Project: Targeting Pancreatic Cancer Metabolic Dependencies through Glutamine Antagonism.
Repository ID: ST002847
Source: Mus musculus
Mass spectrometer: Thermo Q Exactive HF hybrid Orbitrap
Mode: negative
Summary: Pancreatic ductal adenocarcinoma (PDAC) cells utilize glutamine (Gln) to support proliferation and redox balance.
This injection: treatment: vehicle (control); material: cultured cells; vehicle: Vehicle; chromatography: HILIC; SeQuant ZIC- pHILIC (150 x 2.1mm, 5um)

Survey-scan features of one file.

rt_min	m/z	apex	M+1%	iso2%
13.56	275.0210	3.2e4	-	-
13.58	387.0086	1.3e5	-	-
13.58	121.9750	9.9e4	-	-
13.58	121.9717	7.7e4	-	-
13.58	87.0075	6.9e4	-	-
13.58	121.9694	6.5e4	-	-
13.58	78.0617	5.4e4	-	-
13.58	78.0664	4.5e4	-	-
13.58	121.9735	4.3e4	-	-
13.58	121.9765	4.2e4	-	-
13.58	121.9673	3.9e4	-	-
13.58	266.0873	2.9e4	-	-
13.58	78.0678	2.7e4	-	-
13.60	150.9790	1.5e5	-	-
13.60	182.9958	1.3e5	-	-
13.60	436.8264	9.9e4	-	-
13.60	121.9541	9.2e4	-	-
13.60	78.0502	7.2e4	-	-
13.60	459.0295	6.2e4	-	-
13.60	179.0977	5.7e4	-	-
13.60	115.0243	5.1e4	-	-
13.60	121.9480	4.9e4	-	-
13.60	78.0475	3.6e4	-	-
13.60	406.8994	3.4e4	-	-
13.62	169.0290	1.6e5	-	-
13.62	78.0620	6.6e4	-	-
13.62	78.0504	5.9e4	-	-
13.62	121.9582	5.6e4	-	-
13.62	96.9761	3.5e4	-	-
13.64	326.9333	1.2e5	-	-
13.64	121.9431	7.0e4	-	-
13.64	78.0321	6.9e4	-	-
13.64	78.0539	6.5e4	-	-
13.64	266.9575	5.3e4	-	-
13.64	454.8369	5.1e4	-	-
13.64	296.8935	3.8e4	-	-
13.64	509.1961	2.9e4	-	-
13.67	308.9229	1.1e5	-	-
13.67	121.9480	9.2e4	-	-
13.67	78.0578	5.4e4	-	-
13.67	78.0350	5.1e4	-	-
13.67	135.9442	3.7e4	-	-
13.67	290.9122	3.7e4	-	-
13.69	121.9634	7.2e4	-	-
13.69	121.9187	6.8e4	-	-
13.69	228.9565	5.7e4	-	-
13.69	78.0650	3.3e4	-	-
13.69	121.8971	2.7e4	-	-
13.71	246.9671	8.5e4	-	-
13.71	203.0663	6.2e4	-	-
13.71	121.9399	5.7e4	-	-
13.71	91.0055	3.8e4	-	-
13.71	532.8393	3.1e4	-	-
13.73	165.0184	1.1e5	-	-
13.73	96.9847	9.5e4	-	-
13.73	94.9629	7.1e4	-	-
13.73	94.9965	7.0e4	-	-
13.73	565.2973	6.3e4	-	-
13.75	78.0543	5.3e4	-	-
13.75	330.0587	2.9e4	-	-
13.78	106.0396	8.3e4	-	-
13.78	78.0311	5.3e4	-	-
13.78	564.8127	4.2e4	-	-
13.80	78.9449	1.6e5	-	-
13.80	565.2892	1.1e5	18	-
13.80	158.9245	1.0e5	-	-
13.80	564.7990	9.2e4	19	-
13.80	487.7658	3.7e4	-	-
13.82	282.0193	1.4e5	-	-
13.82	564.8052	1.2e5	15	-
13.82	121.9647	5.4e4	-	-
13.82	685.0044	3.8e4	37	-
13.82	134.8635	2.9e4	-	-
13.84	121.9423	7.2e4	-	-
13.84	121.9197	5.7e4	-	-
13.84	74.0236	5.4e4	-	-
13.84	238.8986	3.4e4	-	-
13.84	78.0432	3.3e4	-	-
13.84	254.8402	3.2e4	-	-
13.86	191.0192	7.5e4	-	-
13.86	118.9503	5.1e4	-	-
13.88	91.0369	4.1e4	-	-
13.88	78.0314	3.9e4	-	-
13.88	476.8188	2.8e4	-	-
13.90	121.9407	6.8e4	-	-
13.90	121.9183	4.4e4	-	-
13.90	78.0536	4.3e4	-	-
13.90	167.0571	3.3e4	-	-
13.93	394.8451	1.8e5	-	-
13.93	339.1988	5.5e4	-	-
13.93	315.8786	3.7e4	-	-
13.95	255.9119	6.6e4	-	-
13.95	311.1678	6.2e4	-	-
13.95	434.8628	5.8e4	-	-
13.95	121.9203	4.8e4	-	-
13.97	189.0509	1.2e5	-	-
13.97	356.8605	7.8e4	-	-
13.97	336.8862	7.5e4	-	-
13.97	256.9091	4.9e4	-	-
13.97	78.0315	4.6e4	-	-
13.99	374.8456	8.3e4	-	-
13.99	362.0497	8.2e4	-	-
13.99	325.1833	7.4e4	-	-
13.99	94.9960	7.1e4	-	-
13.99	376.8346	3.9e4	-	-
13.99	78.0440	3.7e4	-	-
14.01	152.9852	1.6e5	-	-
14.01	237.9014	4.9e4	-	-
14.01	121.9208	4.3e4	-	-
14.01	487.7731	2.9e4	-	-
14.03	80.9639	1.4e5	-	-
14.05	319.0428	6.4e4	-	-
14.05	165.0185	6.2e4	-	-
14.05	121.9439	5.6e4	-	-
14.05	78.0329	3.9e4	-	-
14.05	225.7949	2.9e4	-	-
14.07	106.0396	5.7e4	-	-
14.07	369.9756	4.3e4	-	-
14.07	254.8381	2.8e4	-	-
14.07	157.1227	2.6e4	-	-
14.10	78.9705	1.6e5	-	-
14.10	78.0320	5.0e4	-	-
14.10	373.9829	3.6e4	-	-
14.10	78.0433	3.5e4	-	-
14.12	121.9411	5.0e4	-	-
14.12	78.0424	4.3e4	-	-
14.14	121.9420	7.0e4	-	-
14.14	78.0543	4.5e4	-	-
14.16	378.9803	1.7e5	7	-
14.16	398.9543	1.5e5	5	-
14.16	336.9987	1.3e5	-	-
14.16	380.9440	1.1e5	-	-
14.16	476.9565	1.1e5	-	-
14.16	501.0399	8.4e4	14	-
14.16	338.9879	8.2e4	-	-
14.16	478.9202	8.0e4	-	-
14.16	429.0189	7.3e4	-	-
14.16	536.0352	5.8e4	-	-
14.16	532.0284	5.5e4	-	-
14.16	454.9746	5.5e4	-	-
14.16	496.9312	5.5e4	-	-
14.16	541.0327	4.2e4	-	-
14.16	498.9385	3.2e4	-	-
14.16	157.1223	2.9e4	-	-
14.16	349.0530	2.8e4	-	-
14.16	297.1519	2.7e4	-	-
14.16	574.9333	2.7e4	-	-
14.19	300.9778	6.6e4	-	-
14.19	476.9314	6.3e4	-	-
14.19	121.9634	5.0e4	-	-
14.19	78.0310	4.7e4	-	-
14.19	78.0541	3.8e4	-	-
14.21	199.0005	1.2e5	-	-
14.21	121.9648	5.0e4	-	-
14.21	78.0551	4.3e4	-	-
14.23	121.9191	4.9e4	-	-
14.23	132.0292	3.9e4	-	-
14.23	414.9757	3.0e4	-	-
14.23	356.8761	2.8e4	-	-
14.25	258.9458	1.8e5	7	-
14.25	429.0866	1.3e5	-	-
14.25	89.0415	7.6e4	-	-
14.25	184.9389	7.1e4	-	-
14.25	91.0050	4.4e4	-	-
14.27	275.0877	1.1e5	12	-
14.27	121.9389	5.3e4	-	-
14.27	121.9179	4.3e4	-	-
14.27	121.9615	4.2e4	-	-
14.27	78.0529	3.9e4	-	-
14.27	78.0411	3.7e4	-	-
14.32	78.9707	1.2e5	-	-
14.32	199.9684	1.0e5	-	-
14.32	94.9964	7.0e4	-	-
14.32	121.9427	5.4e4	-	-
14.32	78.0319	3.2e4	-	-
14.32	121.9655	2.8e4	-	-
14.34	166.9745	5.7e4	-	-
14.34	121.9204	4.0e4	-	-
14.34	203.9755	3.9e4	-	-
14.34	426.0117	3.3e4	-	-
14.36	244.9516	1.5e5	-	-
14.36	505.9867	1.4e5	15	-
14.36	342.9285	7.6e4	-	-
14.36	158.9247	4.2e4	-	-
14.36	78.0441	3.6e4	-	-
14.36	78.0552	2.7e4	-	-
14.36	487.7716	2.6e4	-	-
14.38	176.9782	3.4e4	-	-
14.38	78.0327	3.0e4	-	-
14.38	316.8759	2.7e4	-	-
14.40	172.9577	4.3e4	-	-
14.40	174.9878	3.4e4	-	-
14.42	166.9738	4.6e4	-	-
14.42	121.9452	4.4e4	-	-
14.42	303.0824	3.6e4	-	-
14.42	396.8530	3.5e4	-	-
14.42	78.0564	3.2e4	-	-
14.42	175.9452	2.7e4	-	-
14.45	126.9037	7.6e4	-	-
14.45	402.8947	3.1e4	-	-
